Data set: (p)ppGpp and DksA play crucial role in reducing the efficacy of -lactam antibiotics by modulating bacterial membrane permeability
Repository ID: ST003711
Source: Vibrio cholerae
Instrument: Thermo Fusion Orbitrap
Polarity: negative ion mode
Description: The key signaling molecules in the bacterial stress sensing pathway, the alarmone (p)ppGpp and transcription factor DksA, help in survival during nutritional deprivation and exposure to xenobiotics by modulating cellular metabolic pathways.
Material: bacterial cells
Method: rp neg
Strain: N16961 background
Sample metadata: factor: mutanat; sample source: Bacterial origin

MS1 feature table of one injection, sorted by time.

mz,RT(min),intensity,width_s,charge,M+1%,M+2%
126.0559,2.23,8.3e3,12,-,-,-
212.8847,2.23,5.8e3,32,-,-,-
262.0933,2.23,4.8e3,9,-,-,-
143.8650,2.23,4.6e3,42,-,-,-
144.0301,2.23,4.5e3,28,-,-,-
359.9540,2.23,3.9e3,7,-,-,-
191.9299,2.23,3.8e3,25,-,-,-
342.0962,2.26,1.4e4,21,-,-,-
88.0038,2.26,1.3e4,186,-,-,-
223.9630,2.26,6.4e3,71,-,-,-
186.8976,2.26,5.1e3,37,-,-,-
186.9339,2.26,3.9e3,14,-,-,-
257.0893,2.29,1.6e4,12,-,-,-
134.8660,2.29,1.4e4,120,-,-,-
308.0989,2.29,1.1e4,14,-,-,-
123.9463,2.29,9.0e3,149,-,-,-
346.0561,2.29,5.5e3,23,-,-,-
194.8557,2.29,5.2e3,28,-,-,-
157.8628,2.29,4.2e3,9,-,-,-
220.8453,2.29,3.3e3,25,-,-,-
224.9214,2.32,2.1e4,168,-,-,-
205.9359,2.32,1.8e4,168,-,-,-
260.9165,2.32,1.2e4,117,-,-,-
323.9004,2.32,8.7e3,42,-,-,-
297.9008,2.32,7.5e3,11,-,-,-
135.0310,2.32,6.8e3,11,-,-,-
246.8645,2.32,6.1e3,71,-,-,-
199.8868,2.32,5.5e3,14,-,-,-
182.9193,2.32,4.8e3,35,-,-,-
283.9134,2.32,4.1e3,11,-,-,-
172.8301,2.32,4.0e3,35,-,-,-
369.8440,2.32,3.8e3,12,-,-,-
244.9856,2.32,3.6e3,19,-,-,-
433.8369,2.32,3.4e3,21,-,-,-
146.9232,2.35,3.1e4,71,-,-,-
134.0471,2.35,2.9e4,21,-,-,-
134.8647,2.35,2.2e4,122,-,-,-
146.9613,2.35,1.1e4,21,-,-,-
350.8584,2.35,6.0e3,60,-,-,-
330.8994,2.35,5.2e3,35,-,-,-
403.8787,2.35,5.0e3,9,-,-,-
306.9193,2.35,4.4e3,11,-,-,-
316.0417,2.38,1.7e4,11,-,-,-
142.9961,2.38,1.0e4,127,-,-,-
218.0670,2.38,9.8e3,11,-,-,-
325.9972,2.38,8.1e3,9,-,-,-
392.9767,2.38,7.6e3,9,-,-,-
240.9027,2.38,6.4e3,92,-,-,-
343.8937,2.38,5.3e3,11,-,-,-
90.7736,2.38,4.2e3,14,-,-,-
275.1251,2.38,3.5e3,7,-,-,-
266.8510,2.38,3.3e3,9,-,-,-
102.0276,2.38,3.1e3,12,-,-,-
442.9590,2.38,3.1e3,7,-,-,-
88.0120,2.38,3.1e3,12,-,-,-
368.9993,2.38,2.9e3,14,-,-,-
324.9891,2.41,1.5e4,11,-,-,-
136.8629,2.41,9.9e3,18,-,-,-
370.9946,2.41,9.8e3,9,-,-,-
238.0253,2.41,8.8e3,9,-,-,-
270.0362,2.41,4.5e3,7,-,-,-
115.9205,2.44,3.3e4,48,-,-,-
119.9468,2.44,2.6e4,12,-,-,-
144.9233,2.44,1.6e4,124,-,-,-
410.9747,2.44,8.8e3,11,-,-,-
152.0352,2.44,8.0e3,11,-,-,-
427.9387,2.44,5.9e3,9,-,-,-
124.0402,2.44,5.5e3,58,-,-,-
209.9354,2.44,5.4e3,99,-,-,-
412.9753,2.44,4.8e3,11,-,-,-
310.0247,2.44,4.4e3,7,-,-,-
373.0203,2.44,4.4e3,11,-,-,-
401.0195,2.44,4.1e3,9,-,-,-
160.8436,2.44,3.3e3,21,-,-,-
264.0281,2.44,3.2e3,7,-,-,-
209.0043,2.44,3.1e3,14,-,-,-
95.0249,2.44,2.9e3,18,-,-,-
455.9724,2.47,2.7e4,14,1,14,-
360.9984,2.47,2.1e4,12,-,-,-
200.0565,2.47,2.0e4,11,-,-,-
319.0785,2.47,1.9e4,12,-,-,-
404.9751,2.47,1.4e4,14,-,-,-
369.0085,2.47,1.4e4,14,-,-,-
394.9464,2.47,6.0e3,11,-,-,-
390.9929,2.47,5.3e3,12,-,-,-
523.0534,2.47,4.8e3,7,-,-,-
303.0180,2.47,4.6e3,9,-,-,-
467.9254,2.47,4.5e3,11,-,-,-
243.0154,2.47,4.4e3,9,-,-,-
462.9338,2.47,3.7e3,7,-,-,-
377.9561,2.50,2.9e4,14,-,-,-
359.0315,2.50,2.2e4,14,-,-,-
342.9872,2.50,2.1e4,14,-,-,-
275.0100,2.50,2.0e4,7,-,-,-
244.0595,2.50,1.9e4,12,-,-,-
341.0299,2.50,1.4e4,11,-,-,-
307.0554,2.50,1.3e4,11,-,-,-
328.0401,2.50,1.3e4,12,-,-,-
301.0210,2.50,1.3e4,12,-,-,-
333.0320,2.50,1.1e4,12,-,-,-
327.0238,2.50,1.1e4,11,-,-,-
396.0274,2.50,1.0e4,12,-,-,-
333.0942,2.50,9.7e3,11,-,-,-
379.9531,2.50,8.5e3,12,-,-,-
331.0366,2.50,7.5e3,11,-,-,-
140.0351,2.50,6.0e3,12,-,-,-
347.0265,2.50,5.6e3,11,-,-,-
445.9436,2.50,5.0e3,11,-,-,-
193.0353,2.50,4.4e3,21,-,-,-
341.0392,2.53,2.0e4,14,-,-,-
437.9673,2.53,1.8e4,14,-,-,-
110.0246,2.53,1.5e4,12,-,-,-
383.9905,2.53,1.1e4,14,-,-,-
164.9474,2.53,1.1e4,85,-,-,-
290.0651,2.53,9.8e3,14,-,-,-
477.9542,2.53,9.6e3,14,-,-,-
344.9875,2.53,8.4e3,12,-,-,-
407.8981,2.53,8.4e3,12,-,-,-
540.0436,2.53,7.7e3,11,-,-,-
472.9625,2.53,7.2e3,12,-,-,-
244.1304,2.53,6.5e3,9,-,-,-
395.0112,2.53,5.9e3,11,-,-,-
371.9215,2.53,5.0e3,9,-,-,-
545.9420,2.53,4.4e3,11,-,-,-
332.9586,2.53,4.0e3,9,-,-,-
174.8871,2.53,3.4e3,32,-,-,-
263.8556,2.53,3.1e3,11,-,-,-
132.8677,2.56,3.2e4,9,-,-,-
403.9040,2.56,2.4e4,14,-,-,-
405.9011,2.56,2.1e4,14,-,-,-
88.9879,2.56,1.2e4,110,-,-,-
533.1741,2.56,6.0e3,19,-,-,-
385.9895,2.56,5.7e3,12,-,-,-
153.0305,2.56,3.2e3,11,-,-,-
139.0399,2.56,3.2e3,16,-,-,-
336.0605,2.59,2.3e4,16,-,-,-
91.0116,2.59,1.2e4,32,-,-,-
190.0179,2.59,6.6e3,11,-,-,-
291.8838,2.59,4.6e3,67,-,-,-
411.8814,2.59,4.2e3,7,-,-,-
278.8534,2.59,4.2e3,23,-,-,-
350.8584,2.59,3.8e3,14,-,-,-
289.9368,2.59,2.9e3,11,-,-,-
82.9717,2.62,3.3e4,19,-,-,-
180.0527,2.62,1.5e4,12,-,-,-
90.9953,2.62,1.1e4,35,-,-,-
173.9261,2.62,1.1e4,166,-,-,-
263.0709,2.62,6.2e3,9,-,-,-
288.1204,2.62,5.0e3,11,-,-,-
266.8509,2.62,3.9e3,64,-,-,-
170.9440,2.62,3.1e3,11,-,-,-
172.9578,2.62,2.9e3,14,-,-,-
146.9312,2.65,5.2e3,127,-,-,-
439.0861,2.65,4.9e3,19,-,-,-
163.9134,2.65,3.8e3,23,-,-,-
232.9445,2.65,3.4e3,7,-,-,-
74.0246,2.65,3.0e3,12,-,-,-
94.9948,2.65,2.8e3,11,-,-,-
150.9343,2.65,2.7e3,9,-,-,-
244.8846,2.65,2.7e3,12,-,-,-
171.0298,2.68,6.7e3,32,-,-,-
85.0293,2.68,4.6e3,42,-,-,-
159.8938,2.68,4.6e3,88,-,-,-
228.9635,2.68,3.3e3,14,-,-,-
456.8787,2.68,3.2e3,16,-,-,-
276.0177,2.71,2.2e4,9,-,-,-
217.1194,2.71,1.1e4,9,-,-,-
278.0181,2.71,1.0e4,9,-,-,-
456.9904,2.71,8.0e3,7,-,-,-
292.0001,2.71,6.3e3,7,-,-,-
117.9357,2.71,5.9e3,44,-,-,-
136.8924,2.71,3.8e3,101,-,-,-
183.9131,2.71,3.8e3,21,-,-,-
191.9304,2.71,3.7e3,69,-,-,-
174.0019,2.71,3.6e3,11,-,-,-
208.9368,2.71,3.5e3,28,-,-,-
426.0226,2.71,2.5e3,16,-,-,-
321.0154,2.74,2.5e4,11,-,-,-
228.9603,2.74,2.2e4,101,-,-,-
389.0030,2.74,1.3e4,12,-,-,-
342.9974,2.74,1.3e4,9,-,-,-
410.9848,2.74,7.4e3,7,-,-,-
370.9978,2.74,6.2e3,7,-,-,-
168.9907,2.74,4.0e3,14,-,-,-
247.8849,2.74,3.7e3,18,-,-,-
215.1289,2.74,3.5e3,18,-,-,-
443.8309,2.74,3.3e3,14,-,-,-
342.8250,2.74,3.3e3,30,-,-,-
82.9717,2.77,3.6e4,19,-,-,-
200.0565,2.77,1.5e4,14,-,-,-
245.1144,2.77,7.4e3,11,-,-,-
166.9242,2.77,5.9e3,96,-,-,-
324.9925,2.77,5.7e3,7,-,-,-
192.9589,2.77,4.4e3,73,-,-,-
160.8926,2.77,4.0e3,42,-,-,-
357.8731,2.77,3.9e3,44,-,-,-
257.9548,2.77,3.8e3,37,-,-,-
396.0816,2.77,2.9e3,14,-,-,-
168.8870,2.77,2.6e3,11,-,-,-
91.0134,2.80,1.4e4,14,-,-,-
144.0665,2.80,1.2e4,188,-,-,-
327.8594,2.80,6.3e3,35,-,-,-
91.0549,2.80,2.8e3,11,-,-,-
302.8989,2.82,7.2e3,80,-,-,-
94.9249,2.82,5.1e3,42,-,-,-
217.8502,2.82,5.1e3,115,-,-,-
365.8890,2.82,3.5e3,16,-,-,-
258.1461,2.82,3.1e3,9,-,-,-
250.9212,2.82,3.0e3,7,-,-,-
150.9828,2.85,1.5e4,119,-,-,-
213.8732,2.85,6.1e3,67,-,-,-
324.9427,2.85,5.9e3,69,-,-,-
179.9811,2.85,5.7e3,115,-,-,-
228.9048,2.85,4.4e3,46,-,-,-
297.8273,2.85,2.4e3,23,-,-,-
174.0230,2.88,1.6e4,11,-,-,-
242.0105,2.88,1.2e4,12,-,-,-
203.8444,2.88,5.7e3,76,-,-,-
179.8418,2.88,4.3e3,14,-,-,-
350.8584,2.88,4.0e3,32,-,-,-
220.8453,2.88,4.0e3,71,-,-,-
511.7925,2.88,3.8e3,25,-,-,-
324.8591,2.88,3.4e3,12,-,-,-
274.8590,2.88,3.3e3,58,-,-,-
188.8876,2.88,2.7e3,46,-,-,-
313.9380,2.88,2.6e3,18,-,-,-
209.8338,2.91,1.9e4,80,-,-,-
103.0399,2.91,1.4e4,108,-,-,-
102.9486,2.91,1.1e4,177,-,-,-
222.8299,2.91,6.1e3,28,-,-,-
135.0310,2.91,5.5e3,48,-,-,-
174.8871,2.91,3.9e3,37,-,-,-
556.8162,2.91,3.4e3,23,-,-,-
95.0249,2.91,2.5e3,14,-,-,-
289.1043,2.94,2.4e4,16,1,12,-
388.8914,2.94,7.2e3,65,-,-,-
259.0010,2.94,7.1e3,12,-,-,-
167.8366,2.94,6.9e3,62,-,-,-
148.0614,2.94,6.0e3,310,-,-,-
283.9134,2.94,5.9e3,80,-,-,-
158.8466,2.94,4.8e3,62,-,-,-
232.9445,2.94,3.8e3,32,-,-,-
347.0474,2.94,3.6e3,7,-,-,-
143.1076,2.94,3.2e3,35,-,-,-
243.8995,2.97,3.5e4,50,-,-,-
161.0454,2.97,2.1e4,18,-,-,-
321.0495,2.97,1.7e4,18,-,-,-
201.0381,2.97,1.4e4,11,-,-,-
201.9061,2.97,1.0e4,150,-,-,-
218.0283,2.97,8.4e3,9,-,-,-
205.0354,2.97,6.7e3,11,-,-,-
320.9039,2.97,6.5e3,21,-,-,-
279.0600,2.97,5.7e3,14,-,-,-
232.9148,2.97,5.4e3,69,-,-,-
182.9193,2.97,4.6e3,73,-,-,-
188.8613,2.97,4.0e3,18,-,-,-
628.0566,2.97,4.0e3,39,-,-,-
342.0557,2.97,3.9e3,9,-,-,-
112.0038,2.97,3.8e3,11,-,-,-
257.9188,2.97,3.3e3,21,-,-,-
223.9021,2.97,3.1e3,23,-,-,-
235.9605,2.97,3.0e3,11,-,-,-
301.9183,2.97,2.2e3,14,-,-,-
117.9285,3.00,3.5e4,19,-,-,-
245.8950,3.00,1.5e4,46,-,-,-
143.0348,3.00,9.2e3,81,-,-,-
311.0863,3.00,5.6e3,11,-,-,-
462.8792,3.00,3.4e3,16,-,-,-
264.9346,3.00,3.4e3,35,-,-,-
92.0097,3.00,3.3e3,28,-,-,-
420.8688,3.00,2.6e3,14,-,-,-
74.0245,3.00,2.5e3,12,-,-,-
252.9968,3.03,1.9e4,9,-,-,-
261.8925,3.03,1.8e4,12,-,-,-
263.8896,3.03,1.3e4,7,-,-,-
162.0420,3.03,1.2e4,9,-,-,-
281.9502,3.03,1.1e4,11,-,-,-
225.9157,3.03,1.0e4,16,-,-,-
217.8839,3.03,9.9e3,9,-,-,-
271.9212,3.03,8.8e3,12,-,-,-
655.1091,3.03,8.7e3,23,-,-,-
313.8721,3.03,7.8e3,9,-,-,-
251.8637,3.03,6.6e3,7,-,-,-
253.8608,3.03,6.6e3,9,-,-,-
225.0017,3.03,6.5e3,7,-,-,-
311.8750,3.03,6.2e3,9,-,-,-
186.9294,3.03,5.7e3,78,-,-,-
73.0293,3.03,5.4e3,53,-,-,-
350.0762,3.03,5.2e3,16,-,-,-
595.6639,3.03,4.0e3,25,-,-,-
215.8868,3.06,1.4e4,9,-,-,-
246.0621,3.06,7.9e3,11,-,-,-
421.8837,3.06,6.4e3,113,-,-,-
359.8713,3.06,4.2e3,37,-,-,-
88.0120,3.06,4.2e3,44,-,-,-
191.9314,3.06,4.0e3,55,-,-,-
136.8944,3.06,4.0e3,23,-,-,-
377.0055,3.06,3.8e3,19,-,-,-
297.8619,3.06,3.3e3,30,-,-,-
304.8695,3.06,3.1e3,34,-,-,-
228.0515,3.06,3.0e3,7,-,-,-
181.9376,3.06,2.9e3,23,-,-,-
134.0471,3.09,3.0e4,57,-,-,-
633.1270,3.09,2.8e4,25,1,22,-
310.9312,3.09,1.4e4,85,-,-,-
90.9930,3.09,1.4e4,9,-,-,-
439.8886,3.09,8.3e3,58,-,-,-
664.0563,3.09,7.8e3,9,-,-,-
376.0666,3.09,5.8e3,21,-,-,-
90.7734,3.09,5.0e3,55,-,-,-
343.8674,3.09,4.5e3,73,-,-,-
250.9210,3.09,3.2e3,23,-,-,-
296.9477,3.09,3.0e3,9,-,-,-
277.9068,3.09,2.9e3,18,-,-,-
604.0705,3.09,2.3e3,14,-,-,-
136.8628,3.12,8.0e3,16,-,-,-
320.8865,3.12,5.2e3,99,-,-,-
437.8313,3.12,4.0e3,27,-,-,-
385.8679,3.12,3.7e3,19,-,-,-
228.9634,3.12,3.4e3,18,-,-,-
90.9935,3.15,1.5e4,9,-,-,-
218.0493,3.15,1.0e4,11,-,-,-
163.9287,3.15,6.9e3,113,-,-,-
124.0402,3.15,5.2e3,88,-,-,-
124.8944,3.15,4.4e3,16,-,-,-
186.9340,3.15,4.2e3,21,-,-,-
94.9948,3.15,4.0e3,39,-,-,-
509.7964,3.15,2.9e3,14,-,-,-
106.9435,3.15,2.9e3,11,-,-,-
110.0246,3.15,2.5e3,11,-,-,-
219.9313,3.18,7.0e3,25,-,-,-
324.8810,3.18,6.3e3,57,-,-,-
218.0670,3.18,5.2e3,9,-,-,-
263.9556,3.18,4.9e3,62,-,-,-
222.8300,3.18,3.3e3,7,-,-,-
126.0195,3.18,2.6e3,11,-,-,-
353.8962,3.21,1.5e4,83,-,-,-
275.9062,3.21,9.9e3,127,-,-,-
424.8183,3.21,9.4e3,32,-,-,-
488.8290,3.21,7.4e3,51,-,-,-
507.8762,3.21,4.9e3,19,-,-,-
170.9441,3.21,4.3e3,64,-,-,-
528.8437,3.21,3.8e3,32,-,-,-
324.8462,3.21,3.4e3,18,-,-,-
543.8254,3.21,2.5e3,14,-,-,-
124.8910,3.21,2.5e3,16,-,-,-
207.9187,3.24,2.0e4,170,-,-,-
337.0445,3.24,9.9e3,12,-,-,-
275.9187,3.24,9.7e3,163,-,-,-
297.9008,3.24,4.4e3,78,-,-,-
201.1133,3.24,4.3e3,60,-,-,-
387.8753,3.24,4.0e3,12,-,-,-
177.0404,3.24,3.6e3,73,-,-,-
257.9549,3.24,3.4e3,16,-,-,-
288.9367,3.24,2.9e3,9,-,-,-
300.9025,3.24,2.8e3,37,-,-,-
259.9338,3.27,1.1e4,99,-,-,-
199.8869,3.27,4.9e3,58,-,-,-
194.8557,3.27,4.7e3,53,-,-,-
161.8756,3.27,4.4e3,64,-,-,-
183.9131,3.27,4.1e3,35,-,-,-
213.1132,3.27,3.2e3,14,-,-,-
438.8740,3.27,3.1e3,14,-,-,-
235.9605,3.27,3.1e3,16,-,-,-
113.0002,3.27,2.8e3,19,-,-,-
244.8847,3.27,2.6e3,28,-,-,-
197.8898,3.30,1.3e4,83,-,-,-
90.9956,3.30,1.3e4,18,-,-,-
159.8786,3.30,6.3e3,76,-,-,-
410.0973,3.30,5.3e3,9,-,-,-
193.0353,3.30,4.9e3,57,-,-,-
223.9021,3.30,4.8e3,30,-,-,-
387.1148,3.30,4.1e3,39,-,-,-
212.8847,3.30,3.6e3,25,-,-,-
152.9253,3.30,2.5e3,11,-,-,-
267.8481,3.33,3.0e4,85,-,-,-
125.0355,3.33,1.1e4,11,-,-,-
492.8057,3.33,4.7e3,80,-,-,-
173.1182,3.33,4.6e3,81,-,-,-
343.9063,3.33,4.1e3,32,-,-,-
384.8623,3.33,3.7e3,41,-,-,-
111.0086,3.33,3.6e3,28,-,-,-
257.9192,3.33,3.5e3,28,-,-,-
179.0349,3.33,2.7e3,28,-,-,-
258.9520,3.33,2.7e3,14,-,-,-
395.8649,3.33,2.6e3,14,-,-,-
117.0192,3.36,3.5e4,64,-,-,-
371.9011,3.36,2.6e4,81,-,-,-
161.8498,3.36,1.0e4,69,-,-,-
220.1469,3.36,8.5e3,156,-,-,-
325.9012,3.36,7.9e3,78,-,-,-
274.1410,3.36,6.9e3,7,-,-,-
316.8748,3.36,4.6e3,55,-,-,-
135.0309,3.36,3.6e3,12,-,-,-
456.8788,3.36,3.4e3,28,-,-,-
520.9106,3.36,3.1e3,16,-,-,-
95.0249,3.36,2.9e3,21,-,-,-
226.9949,3.36,2.7e3,11,-,-,-
91.0139,3.38,1.8e4,18,-,-,-
460.8559,3.38,5.9e3,74,-,-,-
